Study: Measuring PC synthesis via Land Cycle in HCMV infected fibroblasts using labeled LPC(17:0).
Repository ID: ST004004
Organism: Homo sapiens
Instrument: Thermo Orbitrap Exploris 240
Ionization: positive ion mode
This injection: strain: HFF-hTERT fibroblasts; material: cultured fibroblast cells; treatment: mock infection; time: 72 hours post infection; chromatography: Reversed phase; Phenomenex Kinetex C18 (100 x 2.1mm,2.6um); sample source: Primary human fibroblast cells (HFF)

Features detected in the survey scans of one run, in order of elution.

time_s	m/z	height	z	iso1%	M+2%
283	682.4293	6.6e4	-	-	-
283	614.4836	1.6e5	-	-	-
283	312.3625	1.2e5	-	-	-
283	730.4008	9.6e4	1	56	-
283	533.3068	9.4e4	-	-	-
283	586.4523	7.4e4	-	-	-
283	630.4785	6.7e4	-	-	-
283	602.3382	6.5e4	-	-	-
284	281.2474	1.0e5	-	-	-
285	570.4575	2.2e5	1	39	-
285	635.4113	1.9e5	-	-	-
285	303.2319	1.8e5	-	-	-
285	574.3501	1.4e5	-	-	-
285	744.4171	6.1e4	-	-	-
285	674.3389	8.8e5	1	37	-
285	550.3503	7.1e5	1	26	9
285	508.3033	5.7e5	1	27	-
285	674.4392	3.2e5	-	-	-
285	530.2856	3.1e5	-	-	-
285	530.3238	2.7e5	-	-	-
285	758.4321	2.6e5	-	-	-
285	679.2937	1.8e5	1	42	-
285	657.3116	1.3e5	-	-	-
285	557.2858	1.2e5	-	-	-
285	542.4262	7.3e4	-	-	-
285	615.4870	6.3e4	-	-	-
285	484.3844	6.0e4	-	-	-
286	455.2381	1.6e5	-	-	-
286	237.2213	9.4e4	-	-	-
286	626.2345	7.4e4	-	-	-
286	437.2728	7.2e4	-	-	-
286	433.2561	5.5e5	1	27	-
286	337.2010	4.0e5	1	23	-
286	367.2842	3.0e5	1	20	-
286	532.3035	2.8e5	-	-	-
286	464.3583	1.6e5	-	-	-
286	552.3060	1.0e5	-	-	-
286	333.3000	8.5e4	-	-	-
287	411.2742	5.2e5	1	28	-
287	499.2174	4.7e5	-	-	-
287	636.4238	4.4e5	1	42	-
287	526.4313	3.1e5	1	26	-
287	430.3891	2.8e5	1	22	-
287	512.3944	2.6e5	-	-	-
287	552.2673	1.8e5	1	26	-
287	355.0700	1.6e5	-	-	-
287	314.3418	1.3e5	-	-	-
287	325.1587	7.3e4	-	-	-
287	263.1278	6.4e4	-	-	-
287	219.2107	6.3e4	-	-	-
288	473.2487	9.1e4	-	-	-
288	728.4575	8.2e4	-	-	-
288	389.3053	8.2e4	-	-	-
288	526.3147	1.7e5	-	-	-
288	713.3059	1.2e5	1	53	-
288	531.3273	1.2e5	-	-	-
288	735.2875	9.7e4	-	-	-
288	269.2475	7.2e4	-	-	-
288	710.4604	7.1e4	-	-	-
288	285.2213	7.1e4	-	-	-
289	731.4771	7.2e5	1	23	-
289	716.4582	4.0e5	1	51	-
289	451.2666	3.1e5	1	26	-
289	482.4051	2.0e5	1	27	-
289	281.1384	1.8e5	-	-	-
289	297.0909	1.8e5	-	-	-
289	688.4270	1.7e5	1	67	25
289	530.4050	1.6e5	1	42	-
289	489.1283	1.6e5	1	27	-
289	548.3713	1.2e5	-	-	-
289	759.4360	1.2e5	-	-	-
289	500.2207	1.2e5	-	-	-
289	666.4341	1.2e5	-	-	-
289	369.0816	9.9e4	-	-	-
289	513.3980	9.8e4	-	-	-
289	702.4413	9.1e4	-	-	-
289	644.3642	8.6e4	-	-	-
289	289.2525	8.4e4	-	-	-
289	667.3093	7.4e4	-	-	-
289	443.1547	7.4e4	-	-	-
289	729.4615	6.4e4	-	-	-
289	235.1328	6.0e4	-	-	-
290	313.0190	1.9e5	-	-	-
290	372.2898	9.2e4	-	-	-
290	350.3265	7.6e4	-	-	-
290	636.4786	7.1e4	2	69	-
290	328.2958	6.3e4	-	-	-
290	506.3241	1.0e5	-	-	-
291	676.3509	9.3e4	1	34	-
291	510.3554	2.2e5	1	28	-
291	356.2855	7.8e4	-	-	-
291	638.4028	7.0e4	-	-	-
292	698.4605	5.6e5	1	44	8
292	699.2558	1.3e5	-	-	-
292	339.2507	8.4e4	-	-	-
293	438.3789	1.3e5	1	26	-
293	558.3189	1.0e5	1	40	-
293	350.2778	7.8e4	-	-	-
293	438.2979	2.2e5	1	28	-
293	678.4342	1.3e5	-	-	-
